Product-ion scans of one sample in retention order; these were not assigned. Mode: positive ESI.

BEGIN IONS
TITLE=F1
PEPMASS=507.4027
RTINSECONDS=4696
462.3765 100
489.4462 98
461.4173 21
447.3956 20
448.4430 16
471.4694 13
490.3772 11
419.2168 6
433.4309 6
491.2182 5
END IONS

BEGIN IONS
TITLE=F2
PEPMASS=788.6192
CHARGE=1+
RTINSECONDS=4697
183.9705 100
770.5691 36
603.5884 10
730.7178 9
771.6318 9
647.7358 7
184.8758 7
729.6259 3
728.6472 3
752.7406 2
END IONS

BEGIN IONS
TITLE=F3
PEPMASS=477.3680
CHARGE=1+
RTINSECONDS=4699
459.3628 100
460.3203 32
419.2903 14
417.3315 13
403.3424 11
441.4776 9
255.1430 6
401.2623 6
421.3435 6
289.1478 5
END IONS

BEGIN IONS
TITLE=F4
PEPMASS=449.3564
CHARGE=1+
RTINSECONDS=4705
290.2053 100
291.1657 96
431.3882 76
141.0761 70
142.0699 62
289.1997 42
309.1651 38
308.2026 32
99.0980 27
389.2114 20
END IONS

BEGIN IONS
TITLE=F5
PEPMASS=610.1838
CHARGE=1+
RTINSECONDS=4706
355.0702 100
221.0844 27
285.0101 26
299.0623 17
281.0516 16
149.0450 16
239.0949 13
400.9850 11
415.0375 8
283.2635 8
END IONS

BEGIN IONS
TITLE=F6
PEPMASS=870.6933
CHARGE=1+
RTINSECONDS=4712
183.9887 100
852.8849 33
853.8367 28
573.5726 13
599.5596 12
812.7339 9
811.0576 8
852.1362 6
597.6064 6
826.7523 5
END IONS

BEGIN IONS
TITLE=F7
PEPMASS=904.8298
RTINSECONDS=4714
605.6130 100
603.5870 59
604.6702 27
887.8865 26
631.6282 8
577.5727 8
606.3121 6
607.5522 5
886.7737 4
623.6156 4
END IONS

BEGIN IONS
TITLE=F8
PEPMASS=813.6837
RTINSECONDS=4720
183.9610 100
795.7880 29
628.5966 10
753.6531 4
796.6992 3
795.1292 3
754.7526 3
755.8315 3
184.9657 2
673.7070 2
END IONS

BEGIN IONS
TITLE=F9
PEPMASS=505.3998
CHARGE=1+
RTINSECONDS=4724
487.5568 100
496.8073 41
445.3739 22
469.4061 22
488.4120 22
447.1150 14
429.3371 14
406.2630 14
417.2962 13
461.4391 12
END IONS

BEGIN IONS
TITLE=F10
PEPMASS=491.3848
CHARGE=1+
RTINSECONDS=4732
473.3150 100
431.3405 18
435.2501 17
474.3610 15
403.2987 14
433.2418 12
392.3662 10
455.4022 9
482.9702 8
449.8394 7
END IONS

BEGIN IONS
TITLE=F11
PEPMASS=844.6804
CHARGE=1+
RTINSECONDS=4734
183.9700 100
826.7365 25
573.6005 5
784.7412 5
827.7416 5
184.9672 4
599.5455 4
786.7896 3
659.6592 3
545.5269 2
END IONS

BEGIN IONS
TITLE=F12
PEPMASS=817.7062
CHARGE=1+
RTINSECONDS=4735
184.0122 100
799.6338 51
185.0449 24
757.6721 11
800.8043 9
185.9680 6
759.5746 5
676.5725 4
632.8168 3
743.6797 3
END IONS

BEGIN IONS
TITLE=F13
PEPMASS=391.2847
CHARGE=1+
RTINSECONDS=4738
148.9352 100
279.0823 97
113.0791 34
261.1612 23
166.9508 18
373.3401 13
391.2881 4
279.9644 3
374.2609 3
355.3532 2
END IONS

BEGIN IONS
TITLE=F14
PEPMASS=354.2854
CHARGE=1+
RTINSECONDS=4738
103.0834 100
175.0896 66
337.2703 30
335.2781 1
END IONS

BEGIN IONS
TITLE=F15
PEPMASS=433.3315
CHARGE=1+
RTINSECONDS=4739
275.0669 100
289.1730 88
141.0925 66
127.0415 57
320.9297 47
322.9048 41
85.1069 32
293.1219 28
307.1311 21
415.3595 21
END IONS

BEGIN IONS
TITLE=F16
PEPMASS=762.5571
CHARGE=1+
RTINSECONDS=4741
100.1122 100
184.0733 99
551.3280 15
607.3907 12
495.2660 8
185.0769 5
663.4537 3
124.9997 3
186.0777 2
END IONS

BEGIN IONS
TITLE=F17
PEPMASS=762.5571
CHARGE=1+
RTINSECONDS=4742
663.4500 100
183.9694 24
607.3639 8
744.6885 6
664.0869 5
745.6921 4
744.0646 3
702.6139 2
505.7102 2
704.5093 2
END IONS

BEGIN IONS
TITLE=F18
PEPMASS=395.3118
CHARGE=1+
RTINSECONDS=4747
377.3162 100
359.2983 19
335.3038 18
378.3342 14
151.0534 11
123.0535 9
165.2006 8
193.1292 8
337.2716 7
351.4034 7
END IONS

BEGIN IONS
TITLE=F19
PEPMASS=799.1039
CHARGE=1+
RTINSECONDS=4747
184.0733 100
429.0641 25
100.1126 10
185.0768 9
739.5691 8
146.9821 8
314.9203 7
428.0713 5
593.5911 5
668.3008 4
END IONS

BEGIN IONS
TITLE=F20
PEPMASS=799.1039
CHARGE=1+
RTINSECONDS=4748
739.6588 100
781.6641 81
780.6792 43
740.6417 41
184.0188 31
657.6853 22
755.6699 17
429.1362 16
756.5854 13
605.0688 12
END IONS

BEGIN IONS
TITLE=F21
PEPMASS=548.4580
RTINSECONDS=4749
530.4245 100
531.3870 62
449.3744 38
448.3282 20
488.1989 17
489.4323 15
490.3131 13
475.3540 12
305.1626 11
503.1906 11
END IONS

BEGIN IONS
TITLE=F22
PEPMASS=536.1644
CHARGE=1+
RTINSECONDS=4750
299.0621 100
281.0515 86
149.0450 64
415.0372 44
344.9767 26
359.0289 17
221.0845 14
167.0556 11
223.0636 11
341.0182 10
END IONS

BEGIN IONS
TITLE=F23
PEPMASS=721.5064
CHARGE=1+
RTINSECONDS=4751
184.0732 100
185.0767 16
100.1123 9
315.7437 5
668.2762 4
289.0544 4
604.6465 4
559.1782 4
263.0783 4
123.0400 4
END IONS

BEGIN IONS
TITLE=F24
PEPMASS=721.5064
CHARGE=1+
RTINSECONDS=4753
703.7202 100
661.5758 58
184.0654 19
704.8112 17
591.4822 17
645.3868 15
663.5156 15
665.6648 14
597.4667 14
702.7168 13
END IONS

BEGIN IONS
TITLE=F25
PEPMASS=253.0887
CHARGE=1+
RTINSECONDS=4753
168.9842 100
108.9267 70
132.9630 23
211.0310 18
126.9372 13
116.9682 10
195.0360 10
100.1124 7
150.9738 5
95.0858 4
END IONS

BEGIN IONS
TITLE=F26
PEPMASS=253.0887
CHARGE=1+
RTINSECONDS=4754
211.0019 100
235.1447 55
193.1304 19
194.9986 16
169.0654 8
217.1364 8
207.1616 6
151.0992 4
197.0735 4
236.1527 4
END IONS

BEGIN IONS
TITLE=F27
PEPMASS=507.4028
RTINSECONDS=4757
462.3796 100
489.4282 86
447.4334 19
490.4157 16
449.4061 14
450.0894 14
448.3718 9
471.3961 9
463.2514 5
488.4460 5
END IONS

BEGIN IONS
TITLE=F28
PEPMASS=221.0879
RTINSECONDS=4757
118.9840 100
221.0880 92
161.0309 57
179.0415 22
104.9683 11
116.9684 9
132.9996 6
102.9526 5
90.9526 3
136.9946 2
END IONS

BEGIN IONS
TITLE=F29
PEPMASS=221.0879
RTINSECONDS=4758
203.0733 100
161.0148 40
179.1341 35
163.0451 34
175.1391 26
165.0467 25
193.1974 19
151.0066 13
137.1794 12
203.9800 12
END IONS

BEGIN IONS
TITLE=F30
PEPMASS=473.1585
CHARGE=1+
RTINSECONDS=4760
195.0359 100
237.0829 41
417.2199 18
116.9681 15
361.1563 10
103.0754 8
100.1118 4
341.1569 4
267.1214 3
255.1183 3
END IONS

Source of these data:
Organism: Mus musculus
Mass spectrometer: LTQ Orbitrap Velos Pro
Material: lung
Method: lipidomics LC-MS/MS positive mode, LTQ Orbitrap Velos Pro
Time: 1 days
Project: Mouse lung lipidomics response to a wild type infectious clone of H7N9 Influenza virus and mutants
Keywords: omics, lipidomics, H7N9
MassIVE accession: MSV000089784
